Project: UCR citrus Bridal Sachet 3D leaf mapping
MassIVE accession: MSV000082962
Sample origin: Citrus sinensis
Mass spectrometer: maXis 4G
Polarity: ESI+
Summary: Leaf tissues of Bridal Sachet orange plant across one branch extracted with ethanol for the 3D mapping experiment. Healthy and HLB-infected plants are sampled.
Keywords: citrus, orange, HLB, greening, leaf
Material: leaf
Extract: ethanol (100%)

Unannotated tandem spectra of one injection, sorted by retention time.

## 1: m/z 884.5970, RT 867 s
top (> 50 %)	884.5962
high (15–50 %)	233.1908
mid (4–15 %)	713.4462 89.0551 277.2156 867.5683 133.0846 714.4460 758.4623 259.2095 625.3884
low (≤ 4 %)	375.1980 868.5759 147.0739 167.1055 757.4581 121.0586 278.2184 131.0676 757.4899 311.2884 177.1114 226.9498 460.9140 562.9006 639.3691 265.1858 406.2463 507.2878 581.3611 657.3646 755.5018 409.2266 868.6302 441.2681 184.8841

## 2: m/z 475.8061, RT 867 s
top (> 50 %)	89.0553 411.2335 475.8057 467.3055
high (15–50 %)	121.0632 459.2862 408.7571 188.1015 221.1372 304.1965 133.0810 460.2751 177.1113 389.7140 233.1857 451.2297 277.2222 405.2719 468.2895 161.1236 301.7294 473.2505 165.0865 216.9231 315.2154 252.1617 255.1427 326.2023 242.9395 410.7574 186.1175 400.2433 467.0217
mid (4–15 %)	210.1181

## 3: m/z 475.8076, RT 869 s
top (> 50 %)	121.0603 459.2837 411.2315 277.2194 133.0824 177.1077 363.1745
high (15–50 %)	166.0875 411.7283 467.3132 89.0558 232.1289 188.1013 348.2367 464.8234 408.7518 279.2222 409.2599 113.1274 465.3310 216.9287 467.7980 165.0852 304.1901 189.1045 274.8731 332.1918 438.2361 144.0743 146.0904 254.1501 393.2083 407.4538 472.7570

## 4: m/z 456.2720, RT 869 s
top (> 50 %)	456.2726
mid (4–15 %)	407.2064 166.0899 454.2334 453.7855 161.0853 389.7098 363.1808 445.2780 188.1024 349.1852 454.2864 324.1287 335.1169
low (≤ 4 %)	156.0531 234.1953 287.1436 443.2633 133.0873 225.1235 282.1793 310.2363 346.1850 389.1859 121.0583 233.1995 363.1540 367.1974 184.8896 247.2057 277.2174 389.2179 409.2302 89.0598 445.7830

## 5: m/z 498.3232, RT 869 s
top (> 50 %)	495.3213
high (15–50 %)	496.3192
mid (4–15 %)	226.9530 487.3398 89.0569 494.3159 233.1892 210.1187 278.2161 277.2195 489.8183 433.2450 495.2556 490.3125 121.0630 486.8405
low (≤ 4 %)	166.0879 124.0785 177.1149 113.1304 209.1196 193.1187 133.0844 158.9622 315.2267 495.8346 90.9760 155.0661 326.2064 481.2605 254.1460 331.1832 179.1069 433.7533 441.2809

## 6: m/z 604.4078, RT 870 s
top (> 50 %)	604.4053
high (15–50 %)	205.1095 277.2199 233.1866
mid (4–15 %)	559.3738 591.3562 177.0949 404.9096 491.2806 537.3384 175.0844 90.9670 188.1002 221.1323 265.9592 453.7957 477.3597 602.3400 177.1128 447.2642 538.3467 560.3851 305.1613 492.2775 596.8797 80.9501 200.9574 379.2425 346.2738 260.1234 478.2900 237.9731 361.2440 564.3664 89.0570 121.0580

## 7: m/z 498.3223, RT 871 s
top (> 50 %)	495.3229
high (15–50 %)	496.3270 226.9522
mid (4–15 %)	133.0826 254.1435 210.1198 433.2287 89.0530 451.2294 348.7270 495.2421 158.9590 260.1144 489.3082 234.1970 171.0600 209.1180 383.1989 498.3182
low (≤ 4 %)	233.1899 451.3561 487.3264 165.0912 494.3097 309.1931 490.3154 430.7650 188.1041 227.9530 362.9229 177.1128 233.0906 496.2819 218.0747 326.2181 232.0975

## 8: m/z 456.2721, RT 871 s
top (> 50 %)	456.2714
mid (4–15 %)	445.2824 133.0851 451.2278 453.2125 326.2103 454.2139 446.2824 389.7136 158.0487 375.2073 166.0868 394.2082 342.7786 144.0751
low (≤ 4 %)	184.1084 454.2856 107.0625 121.0604 349.1796 405.2684 447.7411 162.9980 315.1754 188.9568 226.1139 234.1979 445.7416 90.9676 179.1299 188.1084 415.1909 171.0550 415.2517 150.0620

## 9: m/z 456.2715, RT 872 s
top (> 50 %)	456.2703
mid (4–15 %)	89.0556 277.2106 389.7179 232.1259 165.0867 389.2150
low (≤ 4 %)	177.1101 243.9492 451.2274 315.1955 390.2152 215.0856 446.2722 254.1470 365.1896 293.1632 304.2051 391.2021 427.3268 441.3009 188.1047 375.2089 231.1770 401.2651 130.9844 249.1358 407.2175 320.0683 428.3097 349.2715 453.7984 121.0566

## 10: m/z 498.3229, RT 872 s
top (> 50 %)	495.3208
high (15–50 %)	226.9539 133.0855
mid (4–15 %)	89.0545 496.3233 177.1104 494.3125 433.2407 294.9361 121.0618 486.8261 433.7446 233.1928 158.9588 166.0852 90.9747 489.3183 489.8075
low (≤ 4 %)	226.1185 437.2449 215.0964 232.1302 209.1192 362.9206 210.1183 254.1462 348.2211 367.7565 431.7649 487.3336 113.1283 430.7684 430.9261 165.0871 221.1459 117.0902

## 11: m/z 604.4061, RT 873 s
top (> 50 %)	604.4144
high (15–50 %)	537.3478 133.0846 90.9732 147.0780 87.0399 177.1190 538.3379 596.9373 601.2729 278.2295
mid (4–15 %)	89.0519 175.0894 501.2911 298.6712 593.3607 596.8808 465.8474 158.9607 195.1237 233.1808 588.3785 597.3909 601.8586 602.3387 403.2365 422.8942 226.9609 559.4148 90.0547 145.0633 262.9021 569.3257 226.9219 402.8241 544.8361

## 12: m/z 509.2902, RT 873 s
top (> 50 %)	509.2926
high (15–50 %)	507.2898
mid (4–15 %)	221.1381 502.7983 195.9730 133.0826 472.7460 175.0829 236.9803 210.1055
low (≤ 4 %)	199.0920 177.1075 98.9116 460.6915 472.2436 216.9284 463.2539 255.1561 503.3210 506.3028 439.2364 504.7222 256.9402 291.0686 494.2946 286.0304 507.3864 371.8187 440.9418 476.3052 277.2116 419.2362 307.9401 362.1766

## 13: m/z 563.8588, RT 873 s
top (> 50 %)	226.9544
high (15–50 %)	158.9629 560.8059 90.9705 166.0902 133.0808 547.3332 500.3030 221.1364 89.0550 298.9747 282.2835 552.8579 553.3768 561.3818 530.2988 135.0919 348.2115 561.8644 177.1116 349.2757 294.9452 131.0806 147.0814 277.2115 312.8495 343.2025 561.3129
mid (4–15 %)	90.0593 210.1229 260.2165 456.2644 555.8412 525.2704 563.8560 148.9290

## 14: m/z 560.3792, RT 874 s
top (> 50 %)	560.3854 89.0561 188.1048 133.0842
high (15–50 %)	552.8689 226.9525 496.8069 553.3610 499.2842 197.1115 210.1186 113.1284 221.1333 515.3587 549.8203 523.3232 177.1131 434.2760 217.1075 277.2144 301.7132 91.0601 218.9169 362.9361 135.0804 186.1250 234.1972 370.2522
mid (4–15 %)	131.0760 545.3708 354.9002 447.2631 352.8885 113.0591 298.1700 299.3287

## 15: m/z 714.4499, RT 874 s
top (> 50 %)	714.4499
low (≤ 4 %)	287.1491 641.3542 215.0882 711.4883 375.2012 199.0919 479.2458 463.2521 331.1700 710.4932 271.1541 435.2220 642.3578

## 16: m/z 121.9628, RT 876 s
top (> 50 %)	121.9623
low (≤ 4 %)	103.9646

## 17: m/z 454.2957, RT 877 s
top (> 50 %)	451.2964 389.2165 445.7784
high (15–50 %)	445.2719 133.0868 177.1119 326.2043 419.2190 189.0790 443.2938 144.0748 113.1380 292.1892 249.0403 389.7126 165.0900 273.1396 452.3062 117.0884 276.1550 248.1305 353.2160 398.2169 452.2618 331.1628 199.1023 243.1447

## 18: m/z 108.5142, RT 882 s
top (> 50 %)	98.0120 86.9992 97.0076 107.0135
high (15–50 %)	96.0068 106.0137 99.9453

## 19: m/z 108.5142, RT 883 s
top (> 50 %)	86.9996 96.0054
mid (4–15 %)	95.0094 86.0002 87.1029 94.0181 98.0090 87.0830
low (≤ 4 %)	105.9959 101.0026 105.0125 90.9325

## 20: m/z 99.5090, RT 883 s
top (> 50 %)	97.0050 86.9996
high (15–50 %)	96.0053 88.0014 98.0042 88.9990
mid (4–15 %)	75.9413 90.9313

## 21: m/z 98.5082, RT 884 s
top (> 50 %)	96.0049 86.9997
high (15–50 %)	97.0048
mid (4–15 %)	87.9996 77.9943
low (≤ 4 %)	95.0088 89.9165

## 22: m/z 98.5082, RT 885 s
top (> 50 %)	87.0002 96.0051
high (15–50 %)	97.0059
mid (4–15 %)	87.9968 90.9453 77.9942
low (≤ 4 %)	96.0592 76.0151 86.0001

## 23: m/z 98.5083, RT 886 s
top (> 50 %)	96.0059 86.9997
high (15–50 %)	97.0047
mid (4–15 %)	88.0018 88.0178 86.0018 90.9436
low (≤ 4 %)	95.0076 78.9928 77.9970

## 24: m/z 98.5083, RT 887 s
top (> 50 %)	96.0060 87.0002
mid (4–15 %)	90.9272 90.9441 96.9839 88.0249
low (≤ 4 %)	95.0077 86.0008 86.0098

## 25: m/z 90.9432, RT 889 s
top (> 50 %)	88.0193 87.9984
high (15–50 %)	85.0201 89.0008 78.9947 89.0145 79.0144
mid (4–15 %)	87.0056

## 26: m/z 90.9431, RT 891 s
top (> 50 %)	86.9993 88.0183 90.9429
high (15–50 %)	79.0127
mid (4–15 %)	85.0174 87.0256 88.0020

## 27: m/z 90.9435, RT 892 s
top (> 50 %)	87.0025
high (15–50 %)	88.0158 77.9967 90.9433 84.9383 88.0011
mid (4–15 %)	79.0161 74.9310

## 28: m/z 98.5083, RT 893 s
top (> 50 %)	86.9997 96.0053
mid (4–15 %)	77.9948 97.0053
low (≤ 4 %)	95.0099 90.9436 87.9993

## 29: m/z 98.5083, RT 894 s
top (> 50 %)	87.0003 96.0054
mid (4–15 %)	97.0076 90.9436 86.0028

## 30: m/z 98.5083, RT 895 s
top (> 50 %)	96.0050 87.0001
mid (4–15 %)	77.9937 90.9441
low (≤ 4 %)	86.0055

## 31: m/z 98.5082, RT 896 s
top (> 50 %)	86.9997 96.0051
mid (4–15 %)	97.0051
low (≤ 4 %)	77.9937 86.0025 90.9422

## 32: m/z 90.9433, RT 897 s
top (> 50 %)	86.9999 87.9992
high (15–50 %)	90.9446 79.0121 88.0202
mid (4–15 %)	80.0060

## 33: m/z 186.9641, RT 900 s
top (> 50 %)	181.9530 159.9668 118.9391
high (15–50 %)	136.9512 145.9258 135.9424 123.9447 153.9542 128.9445 146.9589 90.9419 163.9541 88.9292 133.9700 119.9709 105.9288 163.9382 177.9867
mid (4–15 %)	178.9605 132.9480 183.9169 162.0100 106.9785 116.9384 117.9764 141.9558 74.9471 89.9389 106.9381 182.9698 107.9491 179.9517 131.9377 140.9527 144.9651 150.9554

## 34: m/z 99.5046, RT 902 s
top (> 50 %)	87.0004
high (15–50 %)	96.0044 90.9433
mid (4–15 %)	86.0022 77.9923 82.9926
